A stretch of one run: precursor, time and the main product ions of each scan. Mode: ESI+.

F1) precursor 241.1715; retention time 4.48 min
strong (>30%): 98.9754
medium (5-30%): 99.8870 129.0502 131.0579 132.0562 140.0060 143.0364 155.0214 156.0531 158.0168 175.8989 182.9843 194.0767 241.1753

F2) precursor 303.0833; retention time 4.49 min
strong (>30%): 257.0821 259.0999 285.0787
medium (5-30%): 113.0584 129.0450 130.0427 131.0580 145.0760 147.0576 215.1517 258.0854 260.1010 275.0947 286.0870

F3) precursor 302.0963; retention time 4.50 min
strong (>30%): 129.0452 257.0833 259.1001 285.0797
medium (5-30%): 102.0327 130.0438 145.0793 146.0833 147.0569 159.0935 215.1523 258.0869 260.1015 286.0835

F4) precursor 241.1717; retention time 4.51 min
strong (>30%): 98.9741
medium (5-30%): 108.0944 108.9292 116.9914 140.0016 156.0605 172.1033 176.0255 184.1076 194.0784 200.9147 200.9809 221.0882 224.0936

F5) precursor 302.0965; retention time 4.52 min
strong (>30%): 129.0459 257.0830 259.0993 285.0782
medium (5-30%): 113.0647 131.0602 145.0771 147.0544 173.1048 225.1051 258.0850 260.1039 261.1053 286.0782

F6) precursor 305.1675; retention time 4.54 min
strong (>30%): 131.0606 259.0996
medium (5-30%): 98.9737 104.0519 129.0455 159.0902 175.1203 187.1216 195.0862 258.0534 258.0820 260.0996 261.0809 303.2008

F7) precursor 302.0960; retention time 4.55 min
strong (>30%): 131.0604 172.0993 187.1252 257.0859 259.1002
medium (5-30%): 98.9728 129.0449 132.9579 160.9995 194.0571 244.0901 254.8689 258.0878 260.1052

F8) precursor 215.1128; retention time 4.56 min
strong (>30%): 132.9581 142.9546 150.9697 172.1011
medium (5-30%): 114.9488 117.0568 131.9504 133.9572 143.9533 157.0762 158.0847 171.0912 182.0854 197.1096

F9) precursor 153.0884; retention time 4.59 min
strong (>30%): 118.0527 131.0609
medium (5-30%): 104.0490 119.0589 132.0675 133.0719 144.0665 145.0749 146.0846 147.0965
weak (<5%): 92.0495 109.1159 117.0576 130.0617

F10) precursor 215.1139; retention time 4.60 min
strong (>30%): 114.9472 132.9579 142.9544 150.9710 172.1001
medium (5-30%): 98.9787 109.0993 131.9503 133.9610 149.9638 158.0890 158.9403 171.0883 173.9577

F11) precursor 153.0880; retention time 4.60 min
strong (>30%): 118.0522 131.0609 132.0677 145.0760
medium (5-30%): 59.0055 104.0474 106.0633 111.0480 117.0471 119.0580 123.0470 130.1707 133.0765 144.0632

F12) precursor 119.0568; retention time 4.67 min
strong (>30%): 52.1559 92.0503 113.3906
medium (5-30%): 63.5380

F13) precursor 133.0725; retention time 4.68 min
strong (>30%): 57.9335 92.0467 93.0496 106.0716 118.0522 130.0529
medium (5-30%): 99.9645

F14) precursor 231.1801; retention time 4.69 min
strong (>30%): 132.0685 145.0765 173.1090
medium (5-30%): 131.0619 133.0683 134.0743 146.0816 149.9630 158.0854 159.0916 172.0958 183.0940 205.9890 213.1381

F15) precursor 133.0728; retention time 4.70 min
strong (>30%): 133.0753
medium (5-30%): 73.9480 90.9782 92.0495 96.9769 104.0515 106.0653 118.0527 125.0981 131.0623 131.0889
weak (<5%): 51.0373 106.0981 123.8512

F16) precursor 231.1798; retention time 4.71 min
strong (>30%): 132.0680 145.0753
medium (5-30%): 69.9538 128.9620 131.0617 146.0837 147.0919 156.0629 159.0933 161.1223 173.1105 198.0331 213.1381 229.1728

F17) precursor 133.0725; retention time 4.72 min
strong (>30%): 92.0470 93.0480 104.0489 118.0548 121.0851
medium (5-30%): 74.0301 102.1334 115.0505 117.0492 131.0711

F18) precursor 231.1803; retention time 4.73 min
strong (>30%): 132.0679 146.0835
medium (5-30%): 110.1050 110.9601 127.9591 133.0797 145.0769 150.9692 157.0837 158.0773 158.0973 159.0939 172.1028 173.1095

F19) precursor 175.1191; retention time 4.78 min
strong (>30%): 132.0686
medium (5-30%): 119.0610 131.0614 133.0730 145.0775
weak (<5%): 98.9732 105.0487 105.0683 146.0818 146.0978 159.0923

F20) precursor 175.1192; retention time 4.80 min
strong (>30%): 131.0622 132.0688
medium (5-30%): 119.0582 145.0758
weak (<5%): 53.9111 72.8881 124.9847 133.0199 133.0707

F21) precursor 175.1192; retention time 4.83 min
strong (>30%): 132.0683
medium (5-30%): 119.0602 131.0607 133.0725 145.0756 146.0837 159.0924
weak (<5%): 92.0493 98.9735 133.9895 157.0722 173.1058

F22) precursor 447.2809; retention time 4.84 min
strong (>30%): 95.0575 124.0173 145.0793 175.1243 179.1098 181.9795 217.0794 232.9763 246.0919 303.1594 315.8438 324.8947 362.1233 367.0860

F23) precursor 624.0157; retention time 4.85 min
strong (>30%): 622.0283
medium (5-30%): 477.9926 540.0057 558.0154
weak (<5%): 289.9442 393.9715 413.9702 455.9856 475.9920

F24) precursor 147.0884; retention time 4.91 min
strong (>30%): 131.0609 132.0680
medium (5-30%): 119.0604 133.0700

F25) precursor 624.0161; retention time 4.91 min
strong (>30%): 622.0285
medium (5-30%): 540.0040
weak (<5%): 393.9695 455.9868 477.9893 541.0170

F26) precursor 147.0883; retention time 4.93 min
strong (>30%): 131.0605 132.0680
medium (5-30%): 119.0604 133.0731

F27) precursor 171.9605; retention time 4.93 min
strong (>30%): 131.0606 132.0687
medium (5-30%): 104.0484 108.0840 117.9480 119.0575 126.9689 130.1391 131.9510 145.0774 156.0728 159.1008 161.9175 169.0826

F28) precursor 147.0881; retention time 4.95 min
strong (>30%): 131.0608 132.0683
medium (5-30%): 119.0606 133.0718
weak (<5%): 92.0524

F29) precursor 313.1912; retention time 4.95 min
strong (>30%): 132.0642 167.9186 191.9715 211.9362 215.0130 218.9881 227.8031 227.9431 232.8762 233.9335 235.1120 271.1541 272.1611 297.1650

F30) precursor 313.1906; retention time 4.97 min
strong (>30%): 143.0585 163.1852 166.0069 167.9160 168.9224 172.1059 178.9263 185.1132 187.9426 209.9780 215.0093 251.1148 271.1534 271.1987

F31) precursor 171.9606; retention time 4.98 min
strong (>30%): 131.0619 132.0691 133.0773
medium (5-30%): 89.0350 89.9418 95.0071 100.9471 118.0582 119.0651 119.0824 130.9661 131.0981 134.9928 165.9530

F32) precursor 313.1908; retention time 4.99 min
strong (>30%): 98.9748 132.9649 159.0407 271.1577 272.1569
medium (5-30%): 140.0389 159.0883 165.0576 167.9185 183.1238 212.8954 227.9419 256.9622 280.9953

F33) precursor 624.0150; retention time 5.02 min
strong (>30%): 622.0294
medium (5-30%): 540.0066 558.0160
weak (<5%): 393.9721 455.9963 477.9891

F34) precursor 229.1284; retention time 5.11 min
strong (>30%): 171.0909 172.0997 186.1163 211.1265
medium (5-30%): 144.0656 146.0821 156.0684 159.0894 180.9080 181.0769 185.1180 196.0999 197.0999 198.1058

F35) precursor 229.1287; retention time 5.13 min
strong (>30%): 171.0935 172.1004 186.1163 187.1173 211.1241
medium (5-30%): 144.0713 145.0766 157.0767 168.9260 172.1276 182.0545 185.1098 196.1004 199.0902

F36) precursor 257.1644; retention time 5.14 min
strong (>30%): 98.9783 132.9588 142.9545 191.9732
medium (5-30%): 60.0273 107.0835 114.9490 121.0981 131.0627 132.0652 133.0726 145.0745 158.0065 173.9583

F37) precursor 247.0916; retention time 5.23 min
strong (>30%): 102.0310 119.0699 129.0447 146.0850 147.0574 155.9802 165.1395 167.9152 170.0850 176.9338 179.0302 211.7598 220.0528 243.8357

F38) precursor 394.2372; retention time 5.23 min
strong (>30%): 323.2146
medium (5-30%): 149.0284 203.1166 204.9686 223.1095 226.9099 253.1139 279.9865 287.9886 290.9523 295.0505 324.2116 335.0121 364.1168

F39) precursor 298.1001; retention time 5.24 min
strong (>30%): 80.8949 95.9983 108.0407 169.0777 175.0979 213.1046 215.0543 216.9683 235.0816 246.1078 250.0982 271.1074 272.0986 280.9856

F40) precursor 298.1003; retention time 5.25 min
strong (>30%): 118.9848 133.0773 156.8918 163.1166 173.9001 195.9260 197.1157 198.9071 216.9095 216.9505 217.9064 249.1221 271.0941 281.0813

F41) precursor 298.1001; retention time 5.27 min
strong (>30%): 137.0988 155.9711 158.9430 161.1366 173.1066 181.1007 182.0869 183.1165 209.0828 220.9227 237.0827 271.0992 279.1252 282.0754

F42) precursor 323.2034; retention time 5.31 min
strong (>30%): 97.0611 123.9797 130.9638 171.0328 196.1042 197.0885 198.0024 199.1345 239.1601 266.1501 267.1526 293.1732 308.2007 315.7025

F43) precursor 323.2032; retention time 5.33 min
strong (>30%): 75.0087 138.0879 145.0722 191.0303 218.9204 238.9327 251.1116 259.1729 262.9771 266.9683 267.1520 277.0295 291.1543 293.1629

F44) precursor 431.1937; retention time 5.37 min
strong (>30%): 283.1449 284.1517 313.1560
medium (5-30%): 119.0602 123.9953 165.0905 226.1147 241.1400 246.0487 255.1132 263.1096 311.0879 314.1523 319.1963

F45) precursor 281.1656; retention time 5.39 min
strong (>30%): 171.0645
medium (5-30%): 61.9955 69.9972 98.9758 121.1005 156.8889 172.0689 173.0763 174.9042 177.0005 177.0587 209.0887 211.0341 270.0934

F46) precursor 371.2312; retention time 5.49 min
strong (>30%): 157.0708 175.1270 180.0613 180.9991 193.1166 252.0421 252.9743 261.0812 294.8523 298.9817 307.9913 316.0913 339.0166 369.2686

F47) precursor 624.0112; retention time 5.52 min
strong (>30%): 622.0288
medium (5-30%): 540.0063
weak (<5%): 477.9908 558.0117

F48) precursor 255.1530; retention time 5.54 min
strong (>30%): 132.9593 142.9544 173.9642 191.9746
medium (5-30%): 112.9506 112.9654 125.0937 130.9668 150.9679 176.0308 191.0386 192.9729 198.0584 225.1636

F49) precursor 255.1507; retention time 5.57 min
strong (>30%): 132.9578 173.9629
medium (5-30%): 98.9768 114.9971 131.0024 131.0616 131.9520 133.9619 142.9541 143.9538 149.9608 150.0676 150.9680 191.9746

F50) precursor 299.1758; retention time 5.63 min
strong (>30%): 108.0386 116.0680 119.0543 124.0395 141.9847 147.0887 152.9978 156.8889 177.0877 178.0602 185.9280 247.1757 250.0949 259.0545

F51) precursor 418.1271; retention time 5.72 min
strong (>30%): 373.1201 401.1180
medium (5-30%): 125.0249 169.0544 248.1491 256.9625 268.9703 332.1467 340.3398 341.7133 374.1314 375.1264 402.1183 403.1277

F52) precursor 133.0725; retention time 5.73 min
strong (>30%): 92.0476 93.0519 104.0499 113.9823 118.0663 131.0586
medium (5-30%): 90.8949 107.0734 118.0517 131.0800

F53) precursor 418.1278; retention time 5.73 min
strong (>30%): 373.1215 374.1252 401.1188 402.1161
medium (5-30%): 124.9315 163.0355 179.0861 187.0034 282.0399 293.0013 300.0895 374.1955 375.1328 403.1306

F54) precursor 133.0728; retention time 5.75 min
strong (>30%): 133.0755
medium (5-30%): 92.0473 99.9884 104.0483 118.0498 121.0851 122.1267 130.0506 131.0610
weak (<5%): 82.9486

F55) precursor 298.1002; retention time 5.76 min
strong (>30%): 133.0682 150.0263 173.0778 176.9951 177.0375 179.9386 198.1144 208.9362 214.0054 241.9885 256.9657 271.0973 281.0922 281.1789

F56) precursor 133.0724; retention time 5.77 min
strong (>30%): 92.0480 118.0521 131.0626
medium (5-30%): 53.9696 93.0499 104.0455 119.0507 124.0483 128.0356

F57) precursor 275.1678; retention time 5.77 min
strong (>30%): 131.0607
medium (5-30%): 104.0468 130.9160 132.0648 132.9626 135.1176 149.0702 193.9769 208.0374 244.7836
weak (<5%): 131.9830 146.0535 159.0807 235.8962

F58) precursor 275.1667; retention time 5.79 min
strong (>30%): 131.0608 132.0659
medium (5-30%): 131.9533 133.0543 146.0799 149.0742 153.0519 160.0656 172.0876 174.9796 193.0668 198.9913 202.1907 214.8701

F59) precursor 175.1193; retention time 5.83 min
strong (>30%): 132.0685
medium (5-30%): 119.0588 131.0605 133.0707 145.0775 159.0934
weak (<5%): 99.9107 146.0821

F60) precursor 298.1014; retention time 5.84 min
strong (>30%): 95.0846 143.0600 148.0960 150.9165 159.0832 171.0899 172.0979 180.1358 205.1249 210.1132 211.1320 242.0006 253.1860 274.9777

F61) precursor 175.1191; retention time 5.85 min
strong (>30%): 132.0686 175.1229
medium (5-30%): 131.0601 133.0738 145.0767
weak (<5%): 98.9724 104.0475 119.0588 146.0810 159.0940 160.0984

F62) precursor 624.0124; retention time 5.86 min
strong (>30%): 622.0272
medium (5-30%): 475.9934 540.0079 558.0142
weak (<5%): 333.1376 393.9709 455.9870 477.9856

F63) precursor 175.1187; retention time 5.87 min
strong (>30%): 132.0684
medium (5-30%): 119.0585 131.0599 133.0723 145.0769
weak (<5%): 159.0923 160.0943

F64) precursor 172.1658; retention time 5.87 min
strong (>30%): 131.0601 132.0690
medium (5-30%): 72.0805 91.9310 104.0515 108.1109 112.0057 117.0699 119.0610 143.0077 145.0817 145.1025 157.0732 161.0961

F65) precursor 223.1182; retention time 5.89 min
strong (>30%): 131.0596 146.0739 155.0759 161.0972 163.1014 178.9372 198.9897 200.0841 208.0968
medium (5-30%): 117.0664 134.1024 137.0942 140.9680 191.0028

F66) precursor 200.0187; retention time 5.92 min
strong (>30%): 98.9742
medium (5-30%): 122.0081 124.9670 126.9745 127.9974 134.9998 140.9576 142.0251 150.0507 157.0011 157.9780 158.9756 159.9625 176.9873

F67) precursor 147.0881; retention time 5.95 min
strong (>30%): 131.0608 132.0685 147.0921
medium (5-30%): 119.0598 133.0720
weak (<5%): 104.0507

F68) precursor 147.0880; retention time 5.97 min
strong (>30%): 131.0605 132.0680
medium (5-30%): 119.0614 133.0734
weak (<5%): 105.0605

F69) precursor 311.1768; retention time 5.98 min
strong (>30%): 149.0242
medium (5-30%): 111.0377 150.0286 153.0541 167.0410 175.0767 181.0928 191.1064 192.1506 202.0919 209.1197 237.1210 281.1272 309.1196

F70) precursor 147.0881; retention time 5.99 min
strong (>30%): 131.0612 132.0689
medium (5-30%): 119.0607 133.0708
weak (<5%): 92.0486 104.0487

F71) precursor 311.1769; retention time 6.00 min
strong (>30%): 149.0254 209.1173
medium (5-30%): 99.9824 120.0632 134.0219 150.0234 171.1005 175.0738 176.9661 193.0310 203.0655 238.1160 271.9462 281.1309

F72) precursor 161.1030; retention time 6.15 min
strong (>30%): 132.0694 145.0736
medium (5-30%): 89.0912 98.9727 102.9610 104.9934 119.0541 120.0587 131.0604 131.9212 132.9946 133.0695 135.8233 146.0873

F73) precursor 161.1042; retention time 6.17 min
strong (>30%): 132.0671
medium (5-30%): 51.0146 98.9700 104.9929 105.0500 118.0582 119.0621 119.0868 131.0607 133.0712 145.0737 146.0818 147.1034 161.1077

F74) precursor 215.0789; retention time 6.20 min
strong (>30%): 114.9465 132.9589 142.9549
medium (5-30%): 91.9444 95.0130 98.9740 116.9804 130.0483 131.9506 140.9598 149.0366 149.9617 150.9677 151.9738

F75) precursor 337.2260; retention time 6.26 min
strong (>30%): 119.0540 119.0692 121.9685 124.0349 148.1177 196.8091 197.0770 206.8600 228.0789 236.0791 259.9253 265.0931 279.1646 292.9972

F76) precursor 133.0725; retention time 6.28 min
strong (>30%): 92.0490 92.9002 98.9272 104.0474 117.0490 118.9694 119.0625 120.0826 131.0615

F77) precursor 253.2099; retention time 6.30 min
strong (>30%): 127.0749 129.0913 132.9588 141.0921 142.9562
medium (5-30%): 107.0876 135.1179 136.1178 150.9702 167.1108 173.9839 185.9275 197.1559 209.9802

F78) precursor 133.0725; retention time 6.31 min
strong (>30%): 92.0508 93.0556 103.0547 105.0697 116.0529 117.0749 118.0545 119.0867 131.0593
medium (5-30%): 100.0838 120.0979 128.8536 130.0867

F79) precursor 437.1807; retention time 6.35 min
strong (>30%): 52.9777 103.9583 104.9868 196.9544 200.9851 250.8942 256.9622 259.1472 272.1395 279.1160 285.9167 291.0097 352.0829 386.1013

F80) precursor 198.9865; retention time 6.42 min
strong (>30%): 98.9748
medium (5-30%): 113.9865 116.9857 121.0545 137.0593 140.9559 152.9831 156.8839 157.9753 158.9706 160.0983 166.0786 170.0824 177.8931

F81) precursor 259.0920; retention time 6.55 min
strong (>30%): 98.9760 129.0450 131.0618 232.0877
medium (5-30%): 102.0307 104.0501 130.0413 140.9653 147.0561 157.0660 186.0935 216.9155 233.0931 257.0908

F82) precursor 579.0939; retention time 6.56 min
strong (>30%): 339.0295 341.0289 349.0276
medium (5-30%): 128.9531 154.0919 320.9677 321.0157 340.0315 341.1106 342.0489 343.7526 350.0236 351.0310 494.9729

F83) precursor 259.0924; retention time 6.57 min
strong (>30%): 98.9766 129.0462 130.0426 131.0609
medium (5-30%): 102.0365 142.0500 145.8877 147.9994 150.0823 156.0608 191.9908 195.9623 202.1314 232.0918

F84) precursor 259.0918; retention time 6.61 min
strong (>30%): 98.9748 116.9856 129.0449 131.0649 232.0923
medium (5-30%): 102.0369 133.9550 136.9197 147.0530 159.0147 184.9557 206.0573 215.0800 229.1314

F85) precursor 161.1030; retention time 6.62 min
strong (>30%): 132.0710
medium (5-30%): 62.9622 98.9728 104.0480 105.0560 107.0486 118.9761 119.0621 125.9693 131.0614 133.0700 144.0822 145.0792 146.0875

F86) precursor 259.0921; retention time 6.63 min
strong (>30%): 98.9749 103.0095 129.0423 130.0404 147.0603 154.9917 156.8928 159.0057 167.0333 179.8772 209.0684 215.8887
medium (5-30%): 116.9855 154.9372

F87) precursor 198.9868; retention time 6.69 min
strong (>30%): 98.9754
medium (5-30%): 47.0014 55.0694 116.9709 118.9652 122.9521 126.9756 134.9604 135.9579 157.9768 158.9764 161.0078 170.0822 197.1079

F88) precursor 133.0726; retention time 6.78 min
strong (>30%): 133.0765
medium (5-30%): 48.0351 92.0485 94.9218 118.0517 119.0542 127.8736 127.9343 131.0650
weak (<5%): 117.9674

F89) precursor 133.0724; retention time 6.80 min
strong (>30%): 133.0764
medium (5-30%): 63.0695 88.9055 92.0492 106.0202 117.0383 118.0538 118.0710 131.0617
weak (<5%): 93.0555 96.0800

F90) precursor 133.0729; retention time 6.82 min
strong (>30%): 92.0498 92.0702 115.0034 118.0559 124.0504 131.0595
medium (5-30%): 106.0571

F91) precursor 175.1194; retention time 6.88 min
strong (>30%): 132.0686
medium (5-30%): 98.9769 119.0611 131.0605 133.0715 145.0768 159.0930
weak (<5%): 92.0526 131.0832 146.0807

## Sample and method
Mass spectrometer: impact
Material: sea spray aerosol
Extract: aerosol headspace collection
Method: injection 5 uL
Study: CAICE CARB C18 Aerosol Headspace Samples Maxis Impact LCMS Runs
